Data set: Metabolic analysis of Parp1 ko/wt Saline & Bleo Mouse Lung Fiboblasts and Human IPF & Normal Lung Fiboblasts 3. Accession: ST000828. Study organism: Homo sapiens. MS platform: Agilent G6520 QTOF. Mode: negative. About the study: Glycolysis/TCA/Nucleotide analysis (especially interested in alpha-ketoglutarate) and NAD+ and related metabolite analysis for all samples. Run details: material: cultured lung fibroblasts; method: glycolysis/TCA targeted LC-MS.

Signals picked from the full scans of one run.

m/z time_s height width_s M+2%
121.030 749 8.3e2 9 -
856.980 749 7.8e2 33 -
728.997 749 5.9e2 26 -
957.244 749 5.0e2 5 -
94.978 750 9.9e2 4 -
165.039 750 8.1e2 21 -
197.809 750 6.7e2 26 -
181.007 750 6.0e2 29 -
235.179 751 8.3e2 66 -
909.056 751 5.4e2 28 -
118.969 753 1.1e3 41 -
176.045 753 8.6e2 12 -
199.168 753 5.4e2 27 -
171.136 754 1.0e3 44 -
227.200 755 9.9e2 61 -
248.040 756 8.3e2 9 -
325.015 757 5.4e2 20 -
1080.004 758 7.2e2 30 -
174.991 758 6.7e2 8 -
263.049 758 5.9e2 15 -
130.088 758 5.5e2 7 -
909.048 758 5.0e2 7 -
387.027 758 5.0e2 8 -
121.033 759 7.4e2 12 -
303.001 760 6.7e2 13 -
709.942 760 5.4e2 20 -
470.257 761 5.4e2 10 -
882.023 762 6.3e2 99 -
303.230 762 5.5e2 13 -
1010.019 762 5.4e2 28 -
450.094 763 1.0e3 43 -
468.103 764 1.1e3 18 -
135.029 764 1.1e3 7 -
253.216 764 9.0e2 81 -
288.910 764 5.1e2 20 -
177.032 764 5.0e2 8 -
1007.999 765 5.5e2 51 -
199.803 765 5.1e2 44 -
195.049 766 8.3e2 22 -
195.810 766 6.3e2 36 -
345.091 766 5.7e2 21 -
136.934 766 5.0e2 19 -
136.891 768 9.6e2 40 -
197.806 768 8.3e2 31 -
288.905 769 5.4e2 9 -
129.089 769 5.1e2 9 -
274.052 770 1.1e3 51 -
248.042 770 8.8e2 23 -
165.041 771 7.9e2 8 -
121.031 772 8.6e2 20 -
982.295 772 7.6e2 8 -
174.991 772 7.2e2 10 -
978.972 772 6.7e2 43 -
982.409 773 6.3e2 9 -
263.052 776 7.7e2 31 -
279.230 776 6.6e2 8 -
130.086 778 1.0e3 19 -
288.906 780 5.6e2 17 -
909.061 780 5.4e2 8 -
127.002 780 5.3e2 21 -
867.998 781 5.3e2 23 -
984.007 783 1.1e3 39 -
281.244 783 1.1e3 9 -
996.284 783 9.3e2 8 -
1063.020 783 6.9e2 77 -
982.430 783 6.3e2 10 -
235.179 784 6.4e2 21 -
157.085 784 5.0e2 16 -
274.054 785 5.5e2 13 -
305.019 786 8.8e2 10 -
269.248 787 5.7e2 10 -
173.107 787 5.1e2 6 -
380.999 787 5.0e2 5 -
210.981 788 9.0e2 9 -
226.012 788 5.2e2 12 -
85.030 789 5.1e2 18 -
136.933 790 5.2e2 8 -
57.035 791 8.2e2 16 -
978.983 791 4.9e2 6 -
181.007 792 7.2e2 22 -
177.038 792 7.0e2 5 -
145.014 792 6.6e2 32 -
487.285 792 5.3e2 20 -
856.978 796 7.4e2 10 -
230.917 796 5.3e2 15 -
121.031 797 1.0e3 24 -
151.138 798 4.9e2 16 -
909.054 801 5.3e2 35 -
693.971 803 6.4e2 96 -
195.043 803 6.3e2 10 -
983.996 804 1.1e3 18 -
116.072 804 6.9e2 20 -
135.029 804 5.8e2 11 -
235.179 805 6.6e2 7 -
145.014 806 5.4e2 12 -
160.840 807 6.4e2 39 -
253.219 807 6.1e2 18 -
177.032 809 5.4e2 8 -
254.960 810 5.8e2 17 -
285.098 812 9.9e2 50 -
470.248 813 5.9e2 22 -
709.940 813 5.3e2 16 -
281.246 814 9.9e2 19 -
208.070 814 6.1e2 66 -
233.923 814 5.3e2 23 -
145.012 815 7.7e2 9 -
174.955 815 7.0e2 21 -
279.230 816 5.2e2 4 -
274.052 817 9.6e2 19 -
195.809 817 8.4e2 61 -
118.969 818 6.2e2 12 -
437.075 819 8.8e2 42 -
856.978 819 8.7e2 68 -
299.002 819 8.1e2 16 -
199.167 820 6.3e2 31 -
174.987 820 5.8e2 15 -
160.841 820 5.5e2 12 -
311.169 821 5.1e2 18 -
305.020 822 9.4e2 18 -
274.049 822 8.9e2 6 -
940.001 822 7.5e2 9 -
1046.006 822 5.0e2 13 -
176.043 823 7.9e2 28 -
728.995 823 6.4e2 26 -
279.234 823 5.9e2 13 -
250.982 823 5.5e2 37 -
235.176 824 6.4e2 15 -
269.244 824 6.3e2 22 -
197.806 825 1.0e3 81 -
209.932 825 5.0e2 24 -
345.088 826 8.4e2 50 -
152.937 828 1.0e3 26 -
325.019 828 7.2e2 8 -
1008.004 830 5.9e2 43 -
994.026 830 5.7e2 16 -
118.969 830 5.3e2 13 -
387.024 830 5.0e2 10 -
223.016 831 5.8e2 8 -
171.101 833 1.0e3 46 -
299.007 833 7.0e2 17 -
487.278 833 6.9e2 9 -
868.005 834 5.3e2 22 -
129.090 835 9.2e2 42 -
339.031 835 6.2e2 15 -
145.014 835 6.1e2 21 -
233.922 835 5.2e2 10 -
312.906 836 5.2e2 17 -
253.217 837 6.9e2 26 -
135.030 837 5.3e2 10 -
130.087 839 6.8e2 31 -
227.201 840 1.1e3 50 -
258.919 843 7.3e2 14 -
146.046 843 6.9e2 17 -
287.052 844 1.1e3 12 -
996.290 844 7.0e2 6 -
856.985 844 6.4e2 14 -
709.946 844 5.7e2 14 -
345.085 845 5.3e2 6 -
248.044 846 1.1e3 8 -
470.257 846 5.7e2 27 -
311.170 847 5.0e2 7 -
305.021 849 7.0e2 21 -
192.955 849 6.1e2 8 -
330.917 849 6.0e2 22 -
121.030 850 1.1e3 33 -
145.013 850 8.1e2 20 -
339.032 852 6.3e2 6 -
160.841 852 6.1e2 50 -
269.247 852 5.2e2 10 -
316.060 852 5.0e2 31 -
142.021 854 8.3e2 6 -
118.969 854 5.7e2 16 -
258.919 855 6.1e2 8 -
173.957 856 6.9e2 14 -
199.168 857 4.9e2 23 -
325.017 858 1.2e3 43 -
234.925 858 5.6e2 9 -
248.042 859 1.0e3 77 -
470.255 859 7.6e2 11 -
487.285 862 9.2e2 51 -
288.909 862 9.0e2 66 -
174.987 863 6.3e2 9 -
882.021 863 6.2e2 21 -
287.047 864 9.7e2 15 -
115.034 864 6.2e2 10 -
311.164 864 5.5e2 14 -
984.000 865 1.2e3 11 -
173.005 865 1.2e3 26 -
154.011 865 1.1e3 17 -
193.051 865 1.1e3 11 -
287.050 865 1.0e3 8 -
303.023 865 7.2e2 6 -
136.890 865 7.1e2 14 -
274.047 866 1.0e3 7 -
121.033 866 8.5e2 7 -
136.935 866 7.6e2 23 -
191.984 867 8.8e2 12 -
235.177 868 7.3e2 29 -
114.020 868 5.9e2 18 -
327.015 869 5.7e2 6 -
